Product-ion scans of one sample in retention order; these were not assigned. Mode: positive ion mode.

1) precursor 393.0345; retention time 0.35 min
293.0161   16.2
275.0060   28.1
256.9972   4.8
232.9746   5.8
211.0119   13.2
193.0011   75.7
174.9911   100.0
156.9805   90.5
138.9709   10.9
110.9740   5.7

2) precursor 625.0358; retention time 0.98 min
623.0323   19.4
622.0289   100.0
558.0171   4.2
540.0068   11.9
477.9892   5.2

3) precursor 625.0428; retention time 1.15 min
623.0314   18.0
622.0283   100.0
558.0158   4.3
540.0051   13.3
477.9898   4.8

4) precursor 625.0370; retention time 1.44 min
623.0311   18.7
622.0289   100.0
540.0063   11.5
477.9900   4.5

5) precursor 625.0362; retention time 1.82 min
623.0320   18.2
622.0289   100.0
540.0058   11.3
477.9882   4.6

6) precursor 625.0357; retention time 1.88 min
623.0316   19.3
622.0288   100.0
540.0063   12.8
477.9884   4.2

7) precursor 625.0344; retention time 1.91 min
623.0313   17.9
622.0283   100.0
558.0165   4.3
540.0062   12.4
477.9891   4.3

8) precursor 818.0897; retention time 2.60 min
645.0107   4.3
644.0085   12.8
198.0730   13.6
197.0680   100.0
124.8592   5.2

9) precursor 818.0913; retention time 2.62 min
644.0057   11.2
622.0279   4.9
198.0712   17.0
197.0686   100.0

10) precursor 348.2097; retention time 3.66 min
191.0647   5.1
186.0260   5.1
185.1734   21.8
184.1691   100.0
159.1187   4.1
159.0061   4.2
128.1094   12.8
84.0833   8.0

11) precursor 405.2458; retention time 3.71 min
405.2449   100.0
403.2308   10.5
163.0316   3.7

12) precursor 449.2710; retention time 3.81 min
449.2698   100.0
447.2543   11.3

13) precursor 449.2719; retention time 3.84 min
449.2726   100.0
447.2558   11.6
339.1164   3.1

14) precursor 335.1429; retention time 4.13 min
335.1423   56.4
319.1349   4.1
318.1330   4.9
317.1307   21.8
167.0424   5.4
166.0488   9.2
165.0471   100.0
164.0403   90.2
163.0333   6.7

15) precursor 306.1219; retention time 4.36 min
306.1211   37.5
288.1157   4.1
262.1288   4.0
261.1237   19.1
260.1183   100.0
247.1094   12.4
165.0464   4.9
133.0747   12.2
130.0638   7.2

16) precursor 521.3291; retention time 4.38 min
521.3310   100.0
519.3108   2.6

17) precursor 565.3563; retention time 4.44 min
565.3553   100.0
352.1211   2.2

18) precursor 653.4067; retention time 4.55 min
653.4099   100.0
651.3716   5.0
605.7917   15.7
592.7614   10.8
507.8734   7.5
351.1785   6.6
123.0450   7.2

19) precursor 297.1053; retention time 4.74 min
166.0498   11.4
165.0480   100.0
164.0398   7.8
143.0953   5.0
123.1161   4.6
105.0695   17.4
81.0725   4.0

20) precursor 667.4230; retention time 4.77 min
667.4252   100.0
665.3766   5.6

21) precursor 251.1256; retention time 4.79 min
233.1189   6.7
206.1247   8.7
205.1222   39.1
163.0314   4.9
150.0615   11.6
149.0598   100.0
123.0820   4.4
121.0280   56.4

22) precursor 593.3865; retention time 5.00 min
593.3878   100.0
365.1725   5.6
165.0545   5.1
137.0558   10.4

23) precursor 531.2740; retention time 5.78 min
437.1948   5.0
263.1273   6.7
135.0802   5.5
133.0647   14.1
120.0890   10.1
119.0853   100.0

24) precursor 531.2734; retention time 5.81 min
438.1959   5.0
437.1941   23.5
347.1592   6.4
263.1264   12.4
203.0214   4.9
149.0588   5.0
145.0995   5.1
135.0789   5.3
133.0666   7.4
119.0848   100.0

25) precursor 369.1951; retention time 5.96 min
369.2007   100.0
367.1788   5.0
313.1379   25.5
257.0743   9.2
237.1102   6.3
191.1455   12.4
179.0672   4.7
164.0379   13.1
163.0312   34.1
121.0645   11.4

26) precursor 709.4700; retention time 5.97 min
709.4730   100.0
438.2047   5.1
437.1958   17.5
295.1533   6.0

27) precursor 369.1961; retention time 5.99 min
369.1986   100.0
314.1397   6.0
313.1382   39.1
257.0736   14.1
191.1453   10.9
164.0383   25.9
163.0314   40.9
139.0761   6.3
123.0380   7.7
84.9614   8.4

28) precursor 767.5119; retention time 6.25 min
767.5135   100.0
427.2282   5.4

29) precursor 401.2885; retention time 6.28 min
401.2877   100.0
265.2739   6.7
264.2699   24.1
165.0482   12.1
139.0034   2.6
137.0554   2.9
135.0831   3.1
115.9593   3.6

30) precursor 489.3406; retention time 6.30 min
489.3410   100.0
487.3295   1.8
231.0546   1.9
123.0807   2.4

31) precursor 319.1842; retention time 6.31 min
319.1826   46.8
271.2010   5.3
173.1371   5.7
166.0488   15.9
165.0474   100.0
164.0401   57.8
131.0842   6.2
119.0869   10.2
113.0597   7.3

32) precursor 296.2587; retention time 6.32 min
237.2417   24.2
237.1106   6.4
236.2389   100.0
224.2345   8.9
163.0335   7.4
135.1159   7.6
121.1004   8.4
97.0662   6.4
96.0822   9.5
82.0666   11.1

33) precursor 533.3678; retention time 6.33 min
533.3691   100.0
249.1148   2.5
197.0786   2.1
175.0318   3.3
165.0548   2.5
133.0850   3.5
123.0420   2.1

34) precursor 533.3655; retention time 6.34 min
533.3672   100.0
253.1038   2.5
197.0781   2.9
89.0604   3.1

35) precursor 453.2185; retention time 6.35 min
453.2210   47.0
423.1948   10.9
422.1951   42.7
421.1947   100.0
395.2044   6.8
393.2025   10.2
275.1613   6.1
163.0311   5.7
135.0451   5.7
123.0436   5.6

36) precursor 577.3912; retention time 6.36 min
577.3940   100.0
575.3453   10.5
321.1313   3.7
179.0675   3.8
163.0723   3.9
157.0167   3.7
133.0836   4.4

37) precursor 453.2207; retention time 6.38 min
453.2211   15.8
451.2402   10.8
423.1786   17.9
422.1938   41.9
421.1937   100.0
406.1678   6.2
405.1617   14.2
391.1511   5.3
351.1308   5.3
163.0334   5.4

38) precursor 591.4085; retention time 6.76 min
591.4100   100.0
588.3690   2.0
317.2077   1.9
255.1200   1.8
197.0807   4.2
179.0654   2.3
177.1113   2.2
111.0779   2.2
103.0768   2.4
89.0618   1.9

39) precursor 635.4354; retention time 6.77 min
635.4336   100.0
633.3789   3.4
633.3255   2.7
372.1851   3.1
371.1687   2.6
317.2059   2.5
293.1401   2.7
177.1090   2.4
137.0592   3.2
112.9937   2.4

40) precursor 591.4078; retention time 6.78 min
591.4095   100.0
589.3669   4.0
589.3127   2.8
588.3652   4.7
371.1679   2.9
293.1344   2.9
237.1087   2.6
231.0971   2.4
105.0708   2.8

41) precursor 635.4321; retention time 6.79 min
635.4360   100.0
633.3842   8.2
632.3824   4.0
351.1488   3.8
295.1543   6.5

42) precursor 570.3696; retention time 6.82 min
570.3664   100.0
568.3340   5.6
372.1705   4.5
371.1675   4.3
295.1550   6.3
237.1095   6.5
205.1335   5.4
193.0814   4.5
181.0895   4.9
159.1409   6.0

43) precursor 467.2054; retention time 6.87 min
467.2022   81.0
465.2436   16.1
451.2794   19.9
355.0795   100.0
311.0910   60.4
310.3098   17.8
292.2991   25.4
242.9533   64.6
199.9684   17.4
198.9640   100.0

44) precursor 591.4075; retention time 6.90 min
591.4081   100.0
588.3589   7.1
209.0808   3.4
133.0860   11.5
123.0429   5.2

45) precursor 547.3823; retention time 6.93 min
547.3808   100.0
545.3378   7.1
480.5370   5.5
371.1636   11.3
133.0860   7.9
123.0434   5.4

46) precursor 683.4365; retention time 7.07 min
683.4336   100.0
681.0814   5.2
439.1875   3.9
385.1776   3.4
383.1678   3.6
251.1248   3.3
197.1138   5.0
181.0804   3.4
147.1025   3.8
133.0860   4.2

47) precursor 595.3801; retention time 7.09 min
595.3827   100.0
593.0355   3.3
592.6952   4.4
349.1883   2.2
123.0427   3.2

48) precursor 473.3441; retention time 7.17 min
473.3450   100.0
471.2737   2.6
373.2250   2.1
197.0736   2.3

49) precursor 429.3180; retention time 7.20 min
429.3191   100.0
339.1720   5.2
264.2744   5.5
181.0861   6.9
137.0624   4.9
124.0437   5.5
109.1022   6.4

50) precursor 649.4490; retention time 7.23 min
649.4502   100.0
647.4299   2.2
343.2240   2.1
315.1960   2.1
193.0843   1.8
151.0864   1.7
123.0769   3.0

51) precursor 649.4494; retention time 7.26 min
649.4489   100.0
646.7339   4.0
289.1399   4.0
237.1082   3.7
207.0970   4.2
192.1320   3.7
181.0829   5.9
133.0874   4.0
123.0435   3.8

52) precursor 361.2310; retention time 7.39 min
361.2292   68.3
359.2469   5.3
166.0376   5.9
165.0481   100.0
164.0395   70.8

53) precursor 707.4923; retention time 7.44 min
707.4913   100.0
705.4443   1.5
327.1504   1.7
195.0949   1.7
181.0854   1.9
137.0538   1.9
133.0843   3.3
131.1065   1.6
123.0398   3.3

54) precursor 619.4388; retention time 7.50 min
619.4398   100.0
581.2507   10.8
558.0203   19.9
540.0069   67.7
477.9894   26.7
475.9955   12.5
455.9879   12.0
413.9794   10.1
393.9712   13.7
331.9544   9.2

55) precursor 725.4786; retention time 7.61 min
725.4816   100.0
723.4883   7.9
722.5035   10.1
699.8263   10.8
267.1230   7.7
249.1503   5.5
239.0866   5.5
237.1120   5.7

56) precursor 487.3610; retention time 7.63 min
487.3620   100.0
485.1121   10.1
269.1477   2.8
179.0690   5.0

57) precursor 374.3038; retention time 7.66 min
374.3047   100.0
165.0511   18.0

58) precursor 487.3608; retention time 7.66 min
487.3596   100.0
485.3498   5.8
485.1137   27.2
271.1148   4.1
181.0836   6.0
137.0595   4.1
123.0431   5.7

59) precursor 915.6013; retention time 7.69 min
915.6077   100.0
497.2340   6.8
374.3049   5.4
237.1112   5.9
123.0417   6.5

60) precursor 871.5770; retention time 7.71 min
871.5759   100.0
453.2234   3.8
181.0848   3.7

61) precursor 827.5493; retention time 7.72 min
827.5491   100.0
825.5330   7.9
825.4561   4.9
369.1918   5.9

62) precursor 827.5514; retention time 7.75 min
827.5474   100.0
825.4557   3.5
455.2189   3.2
295.1539   3.0

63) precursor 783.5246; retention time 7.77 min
783.5218   100.0
781.5114   7.3
781.4080   4.0
271.1147   4.5
137.0596   4.0

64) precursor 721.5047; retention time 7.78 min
721.5107   100.0
719.4261   5.5
719.1302   7.2
718.7896   8.5
379.1680   6.2
193.0832   6.2
89.0595   6.7

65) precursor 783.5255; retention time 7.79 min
783.5244   100.0
782.0126   3.1
397.1789   3.5
137.0577   3.8
123.0430   3.8

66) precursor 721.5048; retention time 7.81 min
721.5095   100.0
719.1390   8.8
718.7862   4.1
323.1369   4.7
300.9711   3.8
293.1363   4.9
271.1157   3.9
89.0627   4.2

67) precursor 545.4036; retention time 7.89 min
545.4020   100.0
543.3436   3.4
542.8401   4.0
367.2805   2.0
311.1549   2.3
291.0878   2.9
209.0785   2.7
181.0865   2.2
123.0425   2.8

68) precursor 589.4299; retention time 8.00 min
589.4292   100.0
329.1570   6.5
325.1632   5.5
281.0966   5.2
255.1227   8.2
251.1297   5.3
237.1065   5.5
181.0827   6.9
137.1003   4.9
123.0407   6.0

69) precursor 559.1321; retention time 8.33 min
559.1299   100.0
351.1761   4.4
349.2434   4.6
311.1461   6.0
295.1505   5.5
237.1184   5.8
197.0796   4.7
181.0818   10.5
137.0559   5.7
123.0431   5.1

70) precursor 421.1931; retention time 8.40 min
421.1945   100.0
419.2714   2.0
394.2028   2.6
393.1993   10.1
391.1516   2.0
377.1771   2.2
363.1526   1.9
257.1546   3.4
179.0664   3.0
165.0462   2.1

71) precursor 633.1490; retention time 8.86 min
633.1472   100.0
631.4427   4.9
631.3159   5.7
311.1434   5.3
255.1221   7.2
197.0787   9.5
193.0839   5.9
181.0831   7.2
155.0318   4.6
137.0540   6.7

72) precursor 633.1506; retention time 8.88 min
633.1480   100.0
357.0622   4.0
356.0676   3.1
355.0724   3.7
295.1548   3.7
255.1209   3.5
237.1107   2.9
223.0632   3.9
137.0555   2.8
123.0405   6.2

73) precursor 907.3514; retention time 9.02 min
907.3526   100.0
385.1801   2.4
367.1671   1.4
235.0961   1.7
137.0567   2.4
123.0429   2.0

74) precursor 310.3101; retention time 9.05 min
310.3075   55.8
251.1208   100.0
184.8884   58.6
179.0681   78.5
128.1065   59.1
125.1311   65.7
109.1024   56.3
102.0915   56.9
97.1023   69.6
69.0693   63.6

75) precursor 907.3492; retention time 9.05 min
907.3480   100.0
495.2608   5.0
417.2164   5.3
251.1177   5.7
123.0444   6.1

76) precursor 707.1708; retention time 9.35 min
707.1669   100.0
705.4122   4.4
357.0710   6.9
311.1461   5.7
295.1484   4.7
251.1208   5.2
223.0682   5.5
211.0936   4.9
197.0767   4.5
195.1007   4.7

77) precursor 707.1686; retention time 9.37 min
707.1689   100.0
705.4828   3.3
705.3726   3.1
356.0649   2.7
329.1550   2.6
325.1571   3.0
251.1263   3.1
209.0807   3.8
197.0767   2.8
123.0399   3.6

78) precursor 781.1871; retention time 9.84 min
781.1875   100.0
361.0284   4.2
359.0256   3.2
357.0680   6.3
237.1099   4.1
223.0947   4.2
197.0781   3.1
181.0833   3.2
137.0583   4.8
123.0410   3.3

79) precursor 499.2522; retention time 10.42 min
295.1507   35.7
251.1273   58.5
237.1096   80.3
235.1296   34.9
197.0767   46.2
195.1002   26.2
181.0828   46.4
179.0679   36.2
137.0567   29.2
123.0420   100.0

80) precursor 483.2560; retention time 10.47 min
483.2596   30.1
481.2684   29.8
295.1512   50.7
237.1096   100.0
223.0929   27.1
209.0760   35.9
195.0988   55.1
181.0825   50.2
179.0672   41.0
123.0428   82.7

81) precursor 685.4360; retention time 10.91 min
685.4359   100.0
385.1865   3.0
295.1528   3.4
253.1044   3.0
237.1114   4.0
195.0995   3.7
193.0826   3.3
181.0844   3.1
137.0561   2.9
123.0425   4.0

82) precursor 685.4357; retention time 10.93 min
685.4360   100.0
329.1560   1.8
295.1494   2.4
237.1094   3.6
223.0935   1.5
197.0782   1.9
193.0837   2.0
181.0853   2.5
137.0576   2.0
123.0413   3.7

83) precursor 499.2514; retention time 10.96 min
499.2481   28.5
497.2666   30.7
295.1513   43.2
255.1185   28.4
237.1087   100.0
223.0937   39.2
195.0999   41.3
193.0843   25.5
137.0561   44.3
123.0420   71.3

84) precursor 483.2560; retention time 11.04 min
481.2471   29.6
295.1498   32.4
251.1234   25.8
237.1100   100.0
223.0936   33.2
195.0995   30.7
181.0830   45.8
179.0673   44.5
177.0868   28.4
123.0412   68.0

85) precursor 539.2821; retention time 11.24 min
539.2850   4.8
299.3068   22.7
295.1532   6.5
283.2820   15.6
282.2795   100.0
281.2958   14.6
237.1084   8.2
195.0992   5.4
181.0846   5.5
123.0421   11.8

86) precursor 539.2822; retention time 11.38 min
537.2624   11.7
299.3061   21.1
293.1392   12.0
283.2847   21.9
282.2791   100.0
281.2951   22.7
237.1089   24.6
195.0995   12.7
181.0842   18.3
123.0419   15.1

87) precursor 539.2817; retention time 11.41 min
299.3052   15.6
283.2828   26.3
282.2793   100.0
281.2953   18.0
251.1253   13.0
237.1089   29.5
235.1286   15.3
181.0831   15.2
137.0576   13.5
123.0415   21.1

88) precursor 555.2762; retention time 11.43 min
555.2770   47.7
552.6408   49.0
295.1521   49.5
253.1427   61.9
251.1259   50.0
237.1099   100.0
235.1319   56.0
193.0863   58.2
181.0837   53.6
123.0424   96.7

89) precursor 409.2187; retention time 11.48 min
409.2215   76.5
407.2059   31.8
351.1780   34.8
349.1617   29.2
277.1417   31.3
237.1107   100.0
223.0950   38.2
179.1059   29.3
179.0669   83.9
123.0425   33.8

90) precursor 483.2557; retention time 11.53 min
483.2551   28.0
481.2685   35.9
295.1514   57.9
277.1410   36.8
237.1100   100.0
235.1329   29.3
223.0931   38.1
209.0787   36.5
179.0675   46.6
123.0417   88.7

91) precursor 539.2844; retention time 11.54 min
539.2863   25.9
537.2651   30.0
295.1515   56.4
282.2792   100.0
237.1088   43.4
209.0777   26.5
195.0999   25.5
193.0851   20.5
181.0831   48.6
123.0419   54.1

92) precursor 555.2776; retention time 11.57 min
553.3017   42.3
295.1516   59.7
251.1249   39.1
237.1087   78.2
223.0954   41.5
195.0971   42.7
193.0813   41.0
181.0820   48.9
137.0591   37.2
123.0419   100.0

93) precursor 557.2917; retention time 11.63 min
555.2874   42.6
311.1467   56.2
295.1530   65.1
237.1088   100.0
226.9502   48.3
195.1006   65.4
181.0826   69.6
179.0667   48.2
158.9628   55.6
123.0420   81.5

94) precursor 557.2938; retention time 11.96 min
295.1545   51.9
267.1203   46.6
253.1069   49.9
237.1078   92.4
223.0958   47.6
195.0977   84.5
181.0829   89.4
179.0671   56.9
137.0576   58.1
123.0413   100.0

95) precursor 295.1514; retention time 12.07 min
295.1520   19.8
238.1135   14.7
237.1094   89.5
235.0913   33.5
195.0989   21.7
186.2208   12.6
179.0681   100.0
158.9644   12.2
123.0424   16.4
90.9774   27.5

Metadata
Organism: Diceros bicornis
MS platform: maXis
Preparation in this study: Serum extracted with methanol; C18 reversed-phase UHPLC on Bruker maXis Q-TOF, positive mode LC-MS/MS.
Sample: material: serum; treatment: digested; extract: methanol
Data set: SD Zoo - Rhino serum - 2020
Keywords: Rhino, serum metabolome
